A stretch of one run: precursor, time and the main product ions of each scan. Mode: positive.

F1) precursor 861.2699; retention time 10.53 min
m/z,rel. int.
158.9636,9
216.9153,3
218.9074,2
226.9506,12
320.0041,3
556.9390,2
588.9996,2
592.8195,3
624.8569,3
802.8889,8
803.2204,10
803.5651,8
803.8986,3
857.5630,2
859.2780,3
859.5356,4
859.6130,5
861.2665,100

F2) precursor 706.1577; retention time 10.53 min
m/z,rel. int.
158.9650,10
226.9234,3
226.9514,37
305.8730,3
362.9258,12
363.9285,3
365.1390,6
366.1380,3
430.9123,33
431.9239,3
498.9072,8
499.9019,2
566.8832,5
634.8768,2
686.1213,3
703.8190,2
704.4752,9
706.1481,100

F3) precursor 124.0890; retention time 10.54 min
m/z,rel. int.
107.0628,2
117.8881,2
124.0872,100

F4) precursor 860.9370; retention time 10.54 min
m/z,rel. int.
129.9879,4
158.9642,6
201.0709,7
226.9509,28
252.8780,4
337.0885,5
363.9261,6
556.8612,5
802.8708,11
803.2204,27
803.5471,19
803.8820,7
804.2348,5
842.4061,5
857.5973,5
858.0807,5
858.5927,12
860.9337,100

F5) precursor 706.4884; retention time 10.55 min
m/z,rel. int.
158.9663,9
226.9528,40
227.9604,4
267.1850,2
294.9375,4
337.1140,3
362.9231,5
363.9270,3
365.1335,12
366.1403,3
430.9111,16
431.9141,7
498.9086,7
669.4300,3
704.4771,13
704.8382,3
704.9792,5
706.4849,100

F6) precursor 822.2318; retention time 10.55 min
m/z,rel. int.
158.9640,11
226.9477,18
362.9367,7
447.9077,6
786.0222,8
802.5437,8
802.6956,5
802.8817,53
803.2214,100
803.5533,39
803.8927,25
804.2129,5
804.3432,5
817.6982,5
818.5842,6
819.9222,5
820.5602,9
822.2273,65

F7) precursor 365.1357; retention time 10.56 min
m/z,rel. int.
90.9763,16
158.9634,16
163.0000,1
226.9509,24
227.9560,1
243.0953,1
298.9791,2
363.2475,2
365.1350,100

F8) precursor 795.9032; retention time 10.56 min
m/z,rel. int.
81.0302,19
99.0810,18
101.1002,17
117.0892,18
216.9207,26
226.9510,36
247.8309,19
248.1582,18
305.8737,20
409.2653,25
467.8063,18
496.8447,22
554.3875,23
554.8759,26
612.4024,22
679.4646,19
737.5094,21
793.4998,100

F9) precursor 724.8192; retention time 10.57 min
m/z,rel. int.
99.0804,5
183.0606,5
204.9930,5
226.9494,17
257.1531,6
403.7813,6
518.9171,6
685.4372,100
686.3989,12
686.4391,44
687.4460,7
705.4589,6
705.8311,9
706.4686,6
706.8105,7
721.5075,14
722.5087,11
724.8220,29

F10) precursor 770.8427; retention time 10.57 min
m/z,rel. int.
158.9654,21
200.9525,4
226.9507,100
362.9223,22
430.9097,18
498.8968,19
566.8923,8
566.9590,4
634.8829,11
767.5236,5
769.2435,7

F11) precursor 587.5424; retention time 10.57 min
m/z,rel. int.
90.9797,8
107.9675,6
216.9226,10
226.9557,14
233.0720,5
249.1617,4
259.1499,4
315.9594,5
343.8896,5
379.0880,5
448.1702,6
449.0062,7
455.1993,6
518.0029,4
538.9731,6
565.3812,4
585.4023,5
587.5475,100

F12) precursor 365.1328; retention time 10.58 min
m/z,rel. int.
90.9767,20
158.9643,13
226.9512,23
227.9612,1
243.0991,2
365.1367,100

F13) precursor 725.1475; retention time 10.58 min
m/z,rel. int.
352.8934,6
650.7480,4
663.4434,5
685.2906,4
685.4359,100
686.3403,5
686.4366,35
687.4496,5
704.4389,7
705.4792,6
705.8031,5
706.1132,5
706.1761,8
706.4854,26
706.8286,8
721.5006,6
723.4843,5
725.1489,44

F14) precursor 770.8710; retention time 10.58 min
m/z,rel. int.
158.9636,21
162.9969,5
226.9512,100
294.9373,7
362.9249,23
430.9120,19
498.9006,35
566.8881,5
634.8748,8
745.5084,4

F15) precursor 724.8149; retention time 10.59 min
m/z,rel. int.
184.9742,5
226.9505,17
336.9380,5
420.8777,8
628.1028,5
685.3358,5
685.4332,100
686.4359,46
687.4378,8
705.4613,7
705.7948,7
706.1523,14
706.4885,32
706.7461,5
721.5115,11
722.4761,7
723.1630,5
724.8138,49

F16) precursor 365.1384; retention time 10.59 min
m/z,rel. int.
90.9764,17
91.9816,1
158.9632,15
160.9669,1
162.9992,1
171.9106,1
182.8961,1
226.9160,1
226.9499,16
243.1019,2
248.9151,1
252.8532,1
261.1139,1
343.6841,1
363.1347,1
363.2349,2
365.1339,100

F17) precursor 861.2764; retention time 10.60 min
m/z,rel. int.
90.9811,36
201.0734,26
226.9494,100
362.8862,28
371.2388,21
477.2631,20
679.4569,28
802.8963,59
803.2231,59
803.5468,48
803.9048,49
804.2286,36
807.1281,20
813.2119,19
857.6554,28
858.5662,19
859.2562,20
859.6138,37

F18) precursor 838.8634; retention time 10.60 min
m/z,rel. int.
90.9755,6
158.9616,17
200.9600,9
226.9507,100
227.9531,7
294.9417,6
362.8899,6
362.9239,40
430.9099,21
431.9193,7
498.9013,12
566.8887,17
634.8829,13
702.8647,25
812.5513,10
820.5844,7
821.5449,8
836.5447,10

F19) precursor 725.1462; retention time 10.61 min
m/z,rel. int.
226.9477,10
337.1008,5
362.9177,6
420.8984,4
685.4294,100
686.4414,34
687.4271,7
704.4669,6
705.4584,8
706.1218,9
706.4833,23
706.8147,9
707.1669,7
721.4726,8
722.4841,8
723.4886,6
725.1506,82

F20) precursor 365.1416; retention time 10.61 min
m/z,rel. int.
90.9764,84
108.9848,5
158.9631,54
159.9693,7
226.9497,100
227.9533,17
243.0983,5
322.9748,5
363.2415,8

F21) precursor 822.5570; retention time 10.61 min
m/z,rel. int.
87.0427,7
158.9626,10
226.9506,28
362.9211,15
447.9053,8
687.1768,7
785.5224,10
793.5481,8
802.8846,98
803.2216,79
803.5594,67
803.7560,8
803.8954,20
804.2183,21
806.5282,10
820.2329,13
820.5480,18
822.5607,100

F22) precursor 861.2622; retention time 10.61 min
m/z,rel. int.
158.9655,6
216.9247,2
226.9494,11
320.8625,4
453.1756,4
467.3001,2
557.8719,2
612.3511,2
656.1331,3
706.5334,2
802.8811,5
803.2289,6
803.8870,3
818.6584,2
857.9873,3
859.0772,5
859.2733,4
861.2606,100

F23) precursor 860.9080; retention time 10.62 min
m/z,rel. int.
90.9755,26
158.9639,25
216.9183,36
218.9241,47
226.9482,100
362.9198,26
422.8822,34
556.8595,37
583.8832,32
802.8884,28
803.2111,87
803.5428,74
803.8903,61
804.2391,39
816.0697,25
844.1601,27
846.7889,29
859.0720,28

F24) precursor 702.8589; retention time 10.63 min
m/z,rel. int.
158.9624,31
162.9958,5
226.9487,100
227.9512,8
294.9352,6
362.9261,19
363.9390,4
365.1335,10
430.9111,73
431.9156,7
498.8965,10
499.9139,4
566.8907,5
681.9794,4
698.3702,4
698.9240,6
699.4726,6
699.9556,7

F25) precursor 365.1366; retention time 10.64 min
m/z,rel. int.
90.9763,18
158.9628,17
226.9507,22
227.9547,2
243.0941,1
363.2472,2
365.1341,100

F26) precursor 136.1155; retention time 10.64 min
m/z,rel. int.
101.8509,11
120.0793,21
121.0882,100
122.0903,11
134.0986,18

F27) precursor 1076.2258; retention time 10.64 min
m/z,rel. int.
158.9593,18
226.9517,80
243.9393,9
294.9312,10
362.9225,23
430.9153,26
479.0975,9
498.8596,8
702.8902,12
770.8409,21
771.8474,8
776.4924,10
812.8464,8
838.8376,15
942.8503,10
1047.1960,16
1052.7267,9
1076.2224,100

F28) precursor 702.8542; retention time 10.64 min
m/z,rel. int.
90.9758,5
158.9631,21
226.9504,100
362.9269,19
364.9286,5
365.1306,6
401.9308,5
430.9107,40
498.8961,11
566.8820,10
698.9467,10
699.4329,9
699.9615,6

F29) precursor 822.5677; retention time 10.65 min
m/z,rel. int.
158.9643,19
226.9523,26
447.9077,8
515.8982,8
685.4298,10
797.8958,7
802.8851,100
803.2177,97
803.5520,77
803.8911,34
804.2245,11
819.7257,8
819.9034,9
820.2433,7
820.5521,21
820.9163,13
821.0305,17
822.5635,81

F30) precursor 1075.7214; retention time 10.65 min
m/z,rel. int.
158.9625,20
226.9508,95
228.9434,7
294.9284,7
362.9211,10
363.9203,8
430.9128,27
498.8944,16
566.8843,9
634.8852,10
702.8719,7
741.0780,7
763.4622,6
770.8282,6
1052.7344,16
1054.2333,6
1073.7468,11
1075.7272,100

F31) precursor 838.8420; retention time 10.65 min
m/z,rel. int.
158.9626,30
163.0019,5
226.9501,100
294.9431,9
362.8803,8
362.9246,23
404.9190,5
430.9073,30
498.8935,9
566.8897,27
634.8797,12
702.8633,15
812.8958,4
821.8856,4

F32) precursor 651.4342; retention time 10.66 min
m/z,rel. int.
90.9770,6
226.9515,19
243.9405,9
337.1034,100
338.1063,18
362.9333,4
447.8932,14
628.0825,5
648.1172,7
648.4370,20
649.1146,4
649.4329,5
651.4404,26

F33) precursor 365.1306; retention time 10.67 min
m/z,rel. int.
90.9770,20
91.9829,1
158.9624,18
162.9912,1
226.9501,18
227.9537,1
228.9564,1
243.0970,1
363.1899,1
363.2381,2
365.1348,100

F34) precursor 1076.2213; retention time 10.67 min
m/z,rel. int.
158.9635,12
226.9508,43
302.9768,5
337.1015,4
362.9236,19
430.9091,34
437.1777,4
488.2582,5
598.7811,4
634.8750,5
702.8583,8
770.8564,7
906.8224,8
1053.2108,14
1053.7170,4
1073.7377,11
1074.2490,6
1076.2261,100

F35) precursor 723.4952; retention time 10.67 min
m/z,rel. int.
200.1207,11
216.9210,16
226.9505,27
243.9384,12
294.9305,9
315.1858,11
320.8606,11
631.4084,11
661.4579,9
677.9106,9
685.4357,100
686.4522,31
686.9353,10
709.4663,9
720.1218,12
720.4517,10
721.4844,43
723.4891,28

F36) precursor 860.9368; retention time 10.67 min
m/z,rel. int.
90.9725,5
226.9484,26
352.8976,5
354.9055,4
429.2806,5
525.8600,5
757.5369,4
760.1638,5
803.2346,12
803.5460,14
804.1934,7
841.9014,6
843.9327,5
844.0810,5
848.7410,5
854.1768,5
859.0807,7
860.9241,100

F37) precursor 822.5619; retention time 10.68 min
m/z,rel. int.
226.9488,18
362.9326,11
430.9128,5
498.9000,7
786.0167,9
800.1489,7
802.8875,60
803.1364,5
803.2220,86
803.5522,40
803.8887,21
804.2236,11
819.9034,7
820.2435,5
820.5624,20
820.9149,8
821.0430,15
822.5611,100

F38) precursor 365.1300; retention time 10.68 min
m/z,rel. int.
90.9763,17
158.9624,13
162.9973,1
226.9502,18
243.0951,1
244.0900,1
250.8739,1
284.1251,1
363.2491,1
365.1353,100

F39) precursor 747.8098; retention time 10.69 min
m/z,rel. int.
90.9765,21
158.9610,36
226.9539,65
362.9254,28
415.2315,17
542.9141,15
701.4774,19
706.4946,21
709.3845,38
710.3849,19
724.8147,100
725.1476,84
725.4881,65
725.8246,34
726.1788,22
744.1521,31
744.4862,31
744.8353,33

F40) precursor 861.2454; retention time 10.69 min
m/z,rel. int.
135.0001,19
158.9635,19
226.9501,100
252.8788,15
320.6747,20
362.9290,32
363.9175,16
379.2430,14
464.8563,15
525.3468,21
802.8865,18
803.2249,15
804.2050,17
806.5623,17
833.1155,15
858.6108,23
859.0808,14
859.6111,18

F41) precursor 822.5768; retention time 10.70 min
m/z,rel. int.
90.9780,5
158.9656,13
216.9235,6
226.9506,21
362.9211,6
476.9174,6
726.1440,4
786.5139,4
802.8284,5
802.8892,43
803.2197,54
803.5541,33
803.8964,8
804.2238,12
806.8820,7
812.5194,5
820.5648,9
822.5658,100

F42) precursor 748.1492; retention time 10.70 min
m/z,rel. int.
158.9636,12
200.9446,12
226.9510,42
227.9610,13
362.9368,16
437.1978,13
709.3755,24
710.3853,11
724.8192,63
725.1442,100
725.4824,51
725.8218,39
726.1549,20
726.8430,14
744.5039,29
744.8336,12
744.8537,14
745.1887,17

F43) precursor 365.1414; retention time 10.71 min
m/z,rel. int.
90.9758,75
158.9639,100
226.9501,86
227.9543,4
363.1699,4
363.2378,11

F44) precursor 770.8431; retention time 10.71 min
m/z,rel. int.
90.9764,7
158.9633,27
226.9510,100
265.9738,7
294.9382,5
362.8843,6
362.9259,27
430.9144,15
431.9180,5
498.8972,34
566.8854,26
634.8777,10
724.8123,5
725.1545,10
725.4905,5

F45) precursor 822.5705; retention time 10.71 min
m/z,rel. int.
107.9658,5
226.9492,18
227.9548,5
467.8203,5
583.8760,8
725.1319,5
785.5289,6
786.0253,5
802.8406,5
802.8877,24
803.2228,45
803.5567,32
803.8947,5
804.2480,5
808.2281,5
820.5553,10
821.0598,10
822.5652,100

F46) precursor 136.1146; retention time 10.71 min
m/z,rel. int.
105.0456,1
107.0703,1
120.0818,1
121.0878,11
122.0921,1
124.0738,1
134.0942,1
136.1120,100

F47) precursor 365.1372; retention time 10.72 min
m/z,rel. int.
90.9771,20
158.9637,22
226.9503,23
243.0946,1
365.1355,100

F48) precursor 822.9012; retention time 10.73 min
m/z,rel. int.
158.9649,9
175.9590,7
200.9528,6
226.9518,41
362.9252,7
430.9200,6
488.8769,6
742.2551,7
802.8867,54
803.2197,58
803.5549,51
803.8954,17
804.2245,17
820.2457,9
820.5572,17
820.6982,7
821.0445,14
822.9044,100

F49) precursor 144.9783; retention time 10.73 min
m/z,rel. int.
121.9659,100
131.9619,10
144.9818,23

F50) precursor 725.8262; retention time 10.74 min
m/z,rel. int.
87.0436,6
216.9222,3
226.9564,4
420.8806,5
685.4341,41
686.4417,26
687.4395,3
706.1464,4
709.4777,4
722.5093,4
723.1507,3
723.5007,4
723.7124,3
723.8243,3
723.9953,3
724.1672,5
724.2442,5
725.8232,100

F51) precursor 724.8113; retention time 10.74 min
m/z,rel. int.
87.0440,3
158.9639,8
203.0009,3
226.9523,13
245.0775,3
283.1425,3
311.1918,5
365.1318,4
685.3479,3
685.4301,49
686.4371,22
687.4362,3
709.4678,3
721.1740,3
721.5111,6
723.1661,5
724.8082,100

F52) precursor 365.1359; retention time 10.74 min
m/z,rel. int.
90.9770,19
158.9631,16
161.0138,1
226.9519,22
227.9518,1
243.1005,2
254.8853,1
363.2426,1
363.2874,1
365.1361,100

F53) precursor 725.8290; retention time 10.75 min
m/z,rel. int.
158.9624,4
226.9511,9
229.1384,2
597.3938,2
685.4396,35
686.4379,21
687.4433,6
704.9619,2
706.1443,7
706.4748,2
709.8115,2
722.7329,3
723.1533,3
723.5045,4
723.8401,3
723.9981,3
724.2573,5
725.8303,100

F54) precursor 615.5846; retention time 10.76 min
m/z,rel. int.
158.9634,5
204.0648,5
226.9552,15
233.0735,4
267.0234,5
328.3249,5
337.1091,6
338.1106,4
389.7694,6
495.2192,4
528.3657,5
534.3552,6
573.3598,11
611.8881,7
612.4066,19
612.8729,8
613.7490,4
615.5781,100

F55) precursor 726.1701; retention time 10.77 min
m/z,rel. int.
226.9513,14
685.4363,67
686.4335,22
687.4362,10
692.0936,4
692.5956,4
704.4688,5
705.4627,5
705.7988,5
706.4752,7
723.1724,7
723.5012,6
724.0065,10
724.2410,6
724.2851,5
724.4901,10
724.5246,7
726.1686,100

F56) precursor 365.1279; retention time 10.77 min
m/z,rel. int.
90.9769,80
158.9647,93
159.9709,6
226.9516,100
227.9492,6
243.0981,8
363.2484,9

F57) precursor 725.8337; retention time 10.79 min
m/z,rel. int.
87.0432,5
90.9757,5
226.9498,9
286.8629,3
420.8812,4
654.4510,4
685.3393,5
685.4352,52
686.4437,20
706.1516,4
706.5142,4
710.1415,5
723.4840,5
723.8289,4
723.9955,4
724.1624,5
724.2463,9
725.8319,100

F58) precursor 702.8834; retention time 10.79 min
m/z,rel. int.
90.9748,5
158.9649,37
162.9977,4
226.9522,100
227.9462,5
362.9258,23
365.1328,7
430.9182,50
431.9130,8
498.9060,13
566.8777,13
567.8864,4
568.8630,4
698.9653,6
699.4497,20
699.9616,9

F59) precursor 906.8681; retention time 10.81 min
m/z,rel. int.
158.9643,37
226.9526,100
362.9279,32
430.9111,42
498.8938,16
560.5121,11
566.8911,21
634.8783,29
702.8535,17
770.8556,16
860.9303,7
864.5831,9
880.2552,12
880.6026,8
902.5933,8
903.1251,9
903.6191,8
903.9474,7

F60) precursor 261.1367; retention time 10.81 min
m/z,rel. int.
90.9758,100
130.8843,49
161.0897,41
174.0712,45
204.1016,57
206.1208,43
259.0773,45

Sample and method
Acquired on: maXis
Sample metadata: run type: blank
Data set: Danone fermentation study
Keywords: fecal, fermentation, fermented foods
Accession: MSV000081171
